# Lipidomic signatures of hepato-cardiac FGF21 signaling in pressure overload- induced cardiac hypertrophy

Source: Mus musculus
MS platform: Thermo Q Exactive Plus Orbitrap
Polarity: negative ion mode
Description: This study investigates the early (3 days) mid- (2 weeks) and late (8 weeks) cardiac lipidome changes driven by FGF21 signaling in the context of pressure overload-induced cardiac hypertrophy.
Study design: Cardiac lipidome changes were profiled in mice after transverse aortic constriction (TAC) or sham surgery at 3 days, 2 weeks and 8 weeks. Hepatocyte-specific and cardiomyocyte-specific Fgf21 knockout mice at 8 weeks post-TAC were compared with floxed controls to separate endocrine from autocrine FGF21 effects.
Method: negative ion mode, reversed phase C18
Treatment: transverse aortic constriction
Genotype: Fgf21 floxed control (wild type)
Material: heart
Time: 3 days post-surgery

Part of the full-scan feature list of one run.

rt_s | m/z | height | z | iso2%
524 | 551.0337 | 9.8e4 | - | -
524 | 565.0124 | 6.7e4 | - | -
524 | 721.0693 | 6.7e4 | - | -
524 | 397.0108 | 6.5e4 | - | -
525 | 1482.0914 | 1.9e5 | 1 | 45
525 | 245.0037 | 1.0e5 | - | -
525 | 565.0489 | 9.1e4 | - | -
525 | 180.9884 | 8.6e4 | - | -
525 | 719.5280 | 8.3e4 | - | -
525 | 509.0244 | 8.0e4 | - | -
525 | 591.0478 | 7.3e4 | - | -
525 | 244.9851 | 6.5e4 | - | -
526 | 718.5407 | 2.9e5 | 1 | -
526 | 246.9999 | 1.2e5 | - | -
526 | 593.0251 | 8.3e4 | - | -
526 | 549.0379 | 6.8e4 | - | -
526 | 224.9979 | 6.7e4 | - | -
526 | 429.0174 | 6.7e4 | - | -
526 | 431.0329 | 6.5e4 | - | -
526 | 896.4605 | 1.7e5 | - | -
526 | 802.5617 | 1.2e5 | - | -
526 | 846.5483 | 9.9e4 | 1 | -
526 | 267.0064 | 9.5e4 | - | -
526 | 223.0193 | 8.5e4 | - | -
526 | 477.0181 | 7.3e4 | - | -
526 | 389.0064 | 7.3e4 | - | -
526 | 365.0051 | 7.1e4 | - | -
526 | 909.4588 | 6.8e4 | - | -
526 | 215.0130 | 6.7e4 | - | -
526 | 249.0155 | 6.5e4 | - | -
526 | 631.0409 | 6.4e4 | - | -
526 | 449.0066 | 6.4e4 | - | -
527 | 851.6016 | 8.6e4 | - | -
527 | 433.0487 | 8.1e4 | - | -
527 | 505.0117 | 7.8e4 | - | -
527 | 212.9973 | 7.3e4 | - | -
527 | 816.6045 | 6.3e4 | - | -
528 | 591.0279 | 8.3e4 | - | -
528 | 643.0409 | 7.6e4 | - | -
528 | 461.0437 | 7.0e4 | - | -
528 | 927.4912 | 1.7e5 | 1 | -
528 | 926.4928 | 1.4e5 | - | -
528 | 892.5385 | 1.3e5 | 1 | -
528 | 229.0089 | 1.2e5 | - | -
528 | 813.5855 | 8.8e4 | - | -
528 | 371.0153 | 8.8e4 | - | -
528 | 491.0342 | 7.0e4 | - | -
529 | 200.1184 | 9.9e4 | - | -
529 | 559.0217 | 7.5e4 | - | -
529 | 557.0255 | 6.7e4 | - | -
530 | 355.0203 | 1.5e5 | - | -
530 | 277.0108 | 6.9e4 | - | -
530 | 655.0412 | 6.5e4 | - | -
530 | 226.9944 | 1.4e5 | - | -
530 | 305.0232 | 9.9e4 | - | -
530 | 206.9878 | 9.3e4 | - | -
530 | 308.9981 | 9.2e4 | - | -
530 | 340.8600 | 8.9e4 | - | -
530 | 276.9918 | 7.7e4 | - | -
530 | 363.0095 | 7.2e4 | - | -
530 | 768.5324 | 6.8e4 | - | -
530 | 459.0279 | 6.4e4 | - | -
531 | 850.5974 | 1.5e5 | - | -
531 | 197.0022 | 9.8e4 | - | -
531 | 623.0345 | 7.6e4 | - | -
531 | 285.0170 | 6.9e4 | - | -
531 | 194.9234 | 6.8e4 | - | -
531 | 173.0020 | 6.6e4 | - | -
531 | 259.0010 | 1.6e5 | - | -
531 | 273.0169 | 1.3e5 | - | -
531 | 186.9978 | 1.2e5 | - | -
531 | 209.0035 | 1.2e5 | - | -
531 | 834.5300 | 1.1e5 | - | -
531 | 453.0184 | 6.5e4 | - | -
532 | 812.5823 | 1.8e5 | - | -
532 | 356.9996 | 9.2e4 | - | -
532 | 639.0658 | 6.5e4 | - | -
532 | 493.0130 | 6.4e4 | - | -
533 | 187.9772 | 1.5e5 | - | -
533 | 176.9970 | 1.1e5 | - | -
533 | 515.0150 | 9.3e4 | - | -
533 | 423.0085 | 8.8e4 | - | -
533 | 245.0041 | 8.6e4 | - | -
533 | 332.9986 | 8.5e4 | - | -
533 | 417.0175 | 8.3e4 | - | -
533 | 421.0123 | 7.4e4 | - | -
533 | 207.0043 | 7.1e4 | - | -
533 | 527.0153 | 7.0e4 | - | -
533 | 365.0049 | 6.5e4 | - | -
533 | 347.0140 | 6.5e4 | - | -
533 | 503.0157 | 6.4e4 | - | -
533 | 283.0013 | 1.3e5 | - | -
533 | 342.8556 | 1.1e5 | - | -
533 | 387.0271 | 1.1e5 | - | -
533 | 629.0254 | 8.2e4 | - | -
533 | 744.5392 | 8.0e4 | - | -
533 | 279.0067 | 7.3e4 | - | -
533 | 320.9983 | 7.1e4 | - | -
533 | 513.0363 | 6.3e4 | - | -
534 | 850.5615 | 2.7e5 | 1 | -
